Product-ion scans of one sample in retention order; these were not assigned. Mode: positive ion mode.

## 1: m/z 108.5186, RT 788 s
97.013:1.00
98.015:0.89
88.006:0.42
89.005:0.20
106.017:0.18
80.942:0.17
87.008:0.13
79.004:0.12
79.998:0.12
82.017:0.12

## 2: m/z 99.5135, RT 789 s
97.010:1.00
98.009:0.28
88.004:0.26
89.003:0.14
79.001:0.14
79.997:0.08
94.002:0.05
83.996:0.04
76.932:0.04
92.949:0.03

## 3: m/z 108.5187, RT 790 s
98.014:1.00
106.016:0.42
97.013:0.34
85.010:0.11
88.007:0.11
96.007:0.10
100.024:0.09
107.013:0.07
79.001:0.07
98.961:0.05

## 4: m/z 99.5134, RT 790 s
97.011:1.00
88.006:0.64
98.008:0.39
89.003:0.23
79.000:0.17
79.998:0.09
93.002:0.05
84.997:0.04
83.999:0.04
92.952:0.02

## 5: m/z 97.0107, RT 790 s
97.010:1.00
88.005:0.51
94.012:0.10

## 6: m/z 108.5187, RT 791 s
98.014:1.00
88.006:0.99
106.016:0.37
97.011:0.26
79.000:0.15
80.940:0.14
105.016:0.09
100.013:0.08
101.014:0.07
90.007:0.07

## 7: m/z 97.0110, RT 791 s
97.010:1.00
88.005:0.14
78.999:0.09
95.013:0.06
78.018:0.05
80.031:0.03

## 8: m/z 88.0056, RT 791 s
88.005:1.00
84.003:0.34
77.944:0.29

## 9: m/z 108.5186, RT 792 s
98.013:1.00
97.012:0.54
106.016:0.41
88.006:0.14
89.007:0.10
75.000:0.06
92.049:0.05
80.053:0.05
80.942:0.05
100.011:0.05

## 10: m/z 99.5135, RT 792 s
97.011:1.00
88.006:0.40
98.008:0.28
89.002:0.15
79.000:0.13
83.998:0.04
79.998:0.03
93.002:0.02

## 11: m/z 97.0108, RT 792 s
97.011:1.00
88.005:0.52
79.001:0.18
84.001:0.16
85.009:0.11
95.015:0.11

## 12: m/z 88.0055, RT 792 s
88.005:1.00
84.006:0.76
85.009:0.65
77.958:0.60
79.000:0.53
84.998:0.33
85.939:0.29

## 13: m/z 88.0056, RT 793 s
88.005:1.00
85.008:0.62
74.997:0.43
84.996:0.31
80.940:0.26
76.934:0.12

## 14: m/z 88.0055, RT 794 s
88.005:1.00
84.004:0.38
85.009:0.33
74.999:0.28
84.947:0.25

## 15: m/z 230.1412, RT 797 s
230.142:1.00
124.085:0.19
187.960:0.14
173.989:0.09
204.919:0.09
134.982:0.08
166.955:0.08
141.935:0.08
204.981:0.07
223.149:0.07

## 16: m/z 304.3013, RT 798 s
304.298:1.00
302.305:0.29
91.056:0.23
212.240:0.23
133.930:0.16
245.089:0.11
280.870:0.10
212.864:0.10
262.894:0.10
209.877:0.10

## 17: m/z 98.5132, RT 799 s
97.012:1.00
87.005:0.80
88.004:0.50
96.011:0.37
77.999:0.09
84.041:0.07
90.947:0.07

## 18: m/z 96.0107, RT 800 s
93.000:1.00
85.006:0.32
90.039:0.19
90.006:0.19
83.995:0.16
96.011:0.16
94.012:0.11

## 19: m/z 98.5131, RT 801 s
87.005:1.00
96.011:0.98
97.011:0.80
88.005:0.30
79.000:0.19
78.000:0.12
86.007:0.10
95.010:0.06
79.022:0.05
90.949:0.05

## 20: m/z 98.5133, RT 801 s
87.006:1.00
96.010:0.78
97.011:0.66
78.000:0.28
88.006:0.19
79.002:0.09
86.007:0.08
83.998:0.08
89.002:0.04
93.005:0.04

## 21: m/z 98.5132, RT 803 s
87.005:1.00
96.011:0.62
97.011:0.37
88.006:0.26
86.008:0.12
77.999:0.10
95.013:0.04
90.948:0.04
89.967:0.04
95.029:0.02

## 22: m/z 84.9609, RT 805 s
84.961:1.00
79.019:0.05
80.511:0.04

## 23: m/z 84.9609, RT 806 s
84.961:1.00
83.013:0.09
75.010:0.08
78.000:0.05

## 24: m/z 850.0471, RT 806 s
808.000:1.00
850.047:0.27
809.007:0.16
246.925:0.08
563.969:0.07
611.193:0.07
543.946:0.07
247.937:0.07
245.937:0.07
250.941:0.07

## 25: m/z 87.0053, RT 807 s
87.005:1.00
84.014:0.45
85.007:0.18
80.014:0.18
77.999:0.13
77.001:0.12

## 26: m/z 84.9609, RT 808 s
84.961:1.00
78.513:0.09
75.011:0.06

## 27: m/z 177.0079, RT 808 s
131.002:1.00
167.025:0.57
149.013:0.56
177.006:0.53
135.927:0.28
84.960:0.27
162.975:0.19
171.948:0.15
143.997:0.13
158.961:0.10

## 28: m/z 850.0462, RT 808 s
807.994:1.00
809.016:0.28
850.042:0.20
675.975:0.12
543.957:0.10
769.079:0.08
228.910:0.08
736.711:0.07
650.854:0.07
232.929:0.07

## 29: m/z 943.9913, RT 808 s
943.995:1.00
770.590:0.14
718.651:0.13
765.085:0.12
750.527:0.12
558.894:0.10
218.914:0.10
232.925:0.10
661.695:0.10
670.997:0.10

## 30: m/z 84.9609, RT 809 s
84.960:1.00
75.009:0.07
76.516:0.06
81.822:0.03

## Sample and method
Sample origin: Mus musculus
Mass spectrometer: maXis 4G
Preparation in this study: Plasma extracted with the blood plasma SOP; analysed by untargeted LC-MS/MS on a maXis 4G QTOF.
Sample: group: germ-free mouse
Study: Nobel twin study blood plasma
MassIVE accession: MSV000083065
